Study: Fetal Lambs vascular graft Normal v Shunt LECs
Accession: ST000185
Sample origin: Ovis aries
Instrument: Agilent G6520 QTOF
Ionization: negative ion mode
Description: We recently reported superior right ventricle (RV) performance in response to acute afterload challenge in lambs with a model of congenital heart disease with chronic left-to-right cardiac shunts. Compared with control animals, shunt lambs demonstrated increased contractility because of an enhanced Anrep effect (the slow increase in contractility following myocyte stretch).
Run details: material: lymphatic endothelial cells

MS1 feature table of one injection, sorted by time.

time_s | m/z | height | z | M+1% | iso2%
49 | 412.847 | 1.4e3 | - | - | -
49 | 336.971 | 8.5e2 | - | - | -
49 | 185.155 | 7.8e2 | - | - | -
50 | 247.058 | 1.6e3 | - | - | -
50 | 438.853 | 1.5e3 | - | - | -
50 | 280.983 | 9.5e2 | - | - | -
52 | 218.923 | 1.5e3 | - | - | -
52 | 293.190 | 1.0e3 | - | - | -
52 | 303.990 | 7.9e2 | - | - | -
53 | 164.998 | 1.1e3 | - | - | -
53 | 183.005 | 8.3e2 | - | - | -
54 | 424.838 | 1.2e3 | - | - | -
54 | 783.002 | 8.5e2 | - | - | -
55 | 445.195 | 1.0e3 | - | - | -
55 | 365.014 | 8.7e2 | - | - | -
56 | 161.001 | 9.1e2 | - | - | -
56 | 223.020 | 8.1e2 | - | - | -
56 | 209.006 | 7.9e2 | - | - | -
57 | 544.969 | 8.7e2 | - | - | -
57 | 440.929 | 8.3e2 | - | - | -
57 | 482.935 | 7.9e2 | - | - | -
58 | 241.972 | 1.0e3 | - | - | -
58 | 249.975 | 1.0e3 | - | - | -
58 | 486.943 | 9.9e2 | - | - | -
59 | 165.002 | 9.5e2 | - | - | -
59 | 402.974 | 8.2e2 | - | - | -
60 | 440.850 | 9.9e2 | - | - | -
61 | 182.963 | 1.3e3 | - | - | -
61 | 198.872 | 7.6e2 | - | - | -
62 | 216.923 | 1.3e3 | - | - | -
62 | 137.003 | 8.0e2 | - | - | -
62 | 297.239 | 7.7e2 | - | - | -
63 | 293.184 | 1.0e3 | - | - | -
64 | 255.025 | 9.7e2 | - | - | -
66 | 203.008 | 1.5e3 | - | - | -
66 | 414.820 | 1.1e3 | - | - | -
66 | 396.846 | 7.9e2 | - | - | -
67 | 180.999 | 9.5e2 | - | - | -
68 | 422.845 | 8.9e2 | - | - | -
69 | 969.001 | 1.2e3 | - | - | -
69 | 218.927 | 9.9e2 | - | - | -
69 | 138.941 | 8.2e2 | - | - | -
69 | 185.151 | 7.7e2 | - | - | -
70 | 280.238 | 1.3e3 | - | - | -
70 | 220.927 | 1.1e3 | - | - | -
70 | 544.960 | 9.0e2 | - | - | -
70 | 1036.068 | 7.6e2 | - | - | -
71 | 232.924 | 1.6e3 | - | - | -
72 | 605.997 | 1.5e3 | - | - | -
72 | 208.069 | 1.2e3 | - | - | -
72 | 174.955 | 8.3e2 | - | - | -
72 | 264.928 | 8.2e2 | - | - | -
72 | 365.016 | 8.0e2 | - | - | -
72 | 208.012 | 7.8e2 | - | - | -
73 | 412.840 | 1.2e3 | - | - | -
73 | 277.207 | 1.1e3 | - | - | -
74 | 295.229 | 8.7e2 | - | - | -
75 | 422.852 | 9.0e2 | - | - | -
76 | 297.153 | 8.2e2 | - | - | -
76 | 443.258 | 7.7e2 | - | - | -
77 | 807.986 | 1.1e3 | - | - | -
77 | 222.026 | 9.7e2 | - | - | -
77 | 204.913 | 8.5e2 | - | - | -
77 | 303.987 | 8.0e2 | - | - | -
78 | 202.988 | 1.6e3 | - | - | -
78 | 161.003 | 8.5e2 | - | - | -
79 | 202.029 | 1.4e3 | - | - | -
79 | 436.865 | 1.3e3 | - | - | -
79 | 170.834 | 1.2e3 | - | - | -
79 | 468.895 | 1.2e3 | - | - | -
79 | 339.203 | 9.8e2 | - | - | -
79 | 230.986 | 9.3e2 | - | - | -
79 | 249.976 | 8.8e2 | - | - | -
79 | 416.808 | 8.7e2 | - | - | -
79 | 186.965 | 8.3e2 | - | - | -
81 | 445.185 | 1.2e3 | - | - | -
82 | 171.102 | 1.3e3 | - | - | -
82 | 444.929 | 8.3e2 | - | - | -
83 | 444.940 | 7.6e2 | - | - | -
84 | 194.936 | 1.4e3 | - | - | -
84 | 342.965 | 9.1e2 | - | - | -
85 | 438.856 | 1.4e3 | - | - | -
86 | 295.228 | 1.1e3 | - | - | -
86 | 342.959 | 1.0e3 | - | - | -
86 | 249.973 | 9.0e2 | - | - | -
87 | 440.851 | 1.1e3 | - | - | -
87 | 323.004 | 1.0e3 | - | - | -
87 | 498.876 | 8.6e2 | - | - | -
87 | 226.953 | 7.6e2 | - | - | -
87 | 348.840 | 7.6e2 | - | - | -
88 | 184.960 | 1.1e3 | - | - | -
88 | 220.923 | 1.1e3 | - | - | -
88 | 424.842 | 1.1e3 | - | - | -
88 | 363.009 | 9.1e2 | - | - | -
88 | 288.971 | 9.0e2 | - | - | -
88 | 394.845 | 8.7e2 | - | - | -
88 | 448.886 | 8.3e2 | - | - | -
88 | 402.972 | 7.8e2 | - | - | -
88 | 418.883 | 7.8e2 | - | - | -
89 | 339.200 | 1.1e3 | - | - | -
89 | 241.217 | 1.1e3 | - | - | -
89 | 472.880 | 8.8e2 | - | - | -
89 | 185.150 | 8.5e2 | - | - | -
89 | 143.019 | 8.1e2 | - | - | -
89 | 727.993 | 8.1e2 | - | - | -
90 | 286.975 | 9.9e2 | - | - | -
90 | 365.019 | 9.6e2 | - | - | -
90 | 297.247 | 9.0e2 | - | - | -
91 | 247.060 | 1.5e3 | - | - | -
91 | 164.999 | 1.2e3 | - | - | -
91 | 440.856 | 1.0e3 | - | - | -
91 | 177.039 | 8.7e2 | - | - | -
91 | 396.843 | 8.4e2 | - | - | -
92 | 295.231 | 1.1e3 | - | - | -
92 | 807.997 | 9.4e2 | - | - | -
92 | 496.891 | 8.5e2 | - | - | -
93 | 121.034 | 1.5e3 | - | - | -
93 | 486.934 | 9.7e2 | - | - | -
93 | 496.883 | 9.3e2 | - | - | -
94 | 422.847 | 1.2e3 | - | - | -
94 | 189.002 | 1.0e3 | - | - | -
94 | 1032.981 | 1.0e3 | - | - | -
94 | 293.190 | 9.8e2 | - | - | -
94 | 297.242 | 9.7e2 | - | - | -
95 | 482.939 | 9.0e2 | - | - | -
96 | 138.019 | 9.5e2 | - | - | -
96 | 915.598 | 8.0e2 | - | - | -
97 | 319.231 | 1.5e3 | - | - | -
97 | 181.005 | 1.3e3 | - | - | -
97 | 250.016 | 9.3e2 | - | - | -
97 | 599.524 | 9.2e2 | - | - | -
97 | 626.548 | 8.3e2 | - | - | -
97 | 546.961 | 8.1e2 | - | - | -
98 | 623.571 | 9.9e2 | 1 | 53 | -
98 | 253.026 | 7.9e2 | - | - | -
98 | 544.960 | 7.8e2 | - | - | -
99 | 202.027 | 1.5e3 | - | - | -
99 | 255.027 | 9.5e2 | - | - | -
99 | 249.973 | 8.0e2 | - | - | -
99 | 563.550 | 7.6e2 | - | - | -
100 | 436.861 | 1.4e3 | 1 | 29 | -
100 | 445.193 | 1.4e3 | - | - | -
100 | 426.358 | 1.2e3 | - | - | -
100 | 158.919 | 1.0e3 | - | - | -
100 | 484.943 | 8.7e2 | - | - | -
100 | 249.151 | 8.4e2 | - | - | -
101 | 406.865 | 1.3e3 | - | - | -
101 | 396.348 | 1.0e3 | - | - | -
101 | 301.214 | 9.0e2 | - | - | -
101 | 496.892 | 7.6e2 | - | - | -
102 | 277.203 | 1.2e3 | - | - | -
102 | 235.180 | 9.7e2 | - | - | -
102 | 205.158 | 7.9e2 | - | - | -
102 | 330.976 | 7.7e2 | - | - | -
103 | 202.030 | 9.3e2 | - | - | -
103 | 187.095 | 7.9e2 | - | - | -
103 | 406.972 | 7.8e2 | - | - | -
103 | 484.934 | 7.7e2 | - | - | -
104 | 418.888 | 8.7e2 | - | - | -
104 | 143.017 | 7.8e2 | - | - | -
105 | 252.903 | 1.5e3 | - | - | -
105 | 255.025 | 8.9e2 | - | - | -
106 | 424.837 | 1.1e3 | - | - | -
108 | 168.836 | 1.1e3 | - | - | -
108 | 204.909 | 9.2e2 | - | - | -
110 | 208.069 | 1.2e3 | - | - | -
110 | 177.041 | 1.1e3 | - | - | -
111 | 138.941 | 1.3e3 | - | - | -
112 | 173.957 | 9.4e2 | - | - | -
113 | 433.294 | 1.4e3 | - | - | -
114 | 398.806 | 1.3e3 | - | - | -
114 | 807.996 | 1.1e3 | - | - | -
114 | 204.914 | 9.5e2 | - | - | -
114 | 61.988 | 8.8e2 | - | - | -
114 | 294.904 | 8.3e2 | - | - | -
115 | 176.986 | 1.3e3 | - | - | -
115 | 138.870 | 1.1e3 | - | - | -
115 | 766.010 | 1.0e3 | - | - | -
115 | 162.979 | 1.0e3 | - | - | -
116 | 400.800 | 1.5e3 | - | - | -
116 | 136.936 | 1.4e3 | - | - | -
116 | 178.864 | 1.0e3 | - | - | -
116 | 894.035 | 7.9e2 | - | - | -
117 | 180.861 | 1.2e3 | - | - | -
118 | 402.791 | 1.1e3 | - | - | -
118 | 262.930 | 9.1e2 | - | - | -
119 | 654.585 | 1.1e3 | - | - | -
121 | 621.322 | 1.3e3 | - | - | -
121 | 654.577 | 1.2e3 | - | - | -
121 | 416.268 | 1.1e3 | - | - | -
121 | 581.363 | 1.1e3 | - | - | -
121 | 780.028 | 1.0e3 | - | - | -
121 | 182.860 | 9.4e2 | - | - | -
122 | 637.583 | 1.3e3 | - | - | -
122 | 461.337 | 1.1e3 | - | - | -
122 | 1031.016 | 8.3e2 | - | - | -
123 | 352.320 | 1.5e3 | - | - | -
123 | 461.345 | 1.4e3 | - | - | -
123 | 392.846 | 1.1e3 | - | - | -
123 | 168.964 | 1.1e3 | - | - | -
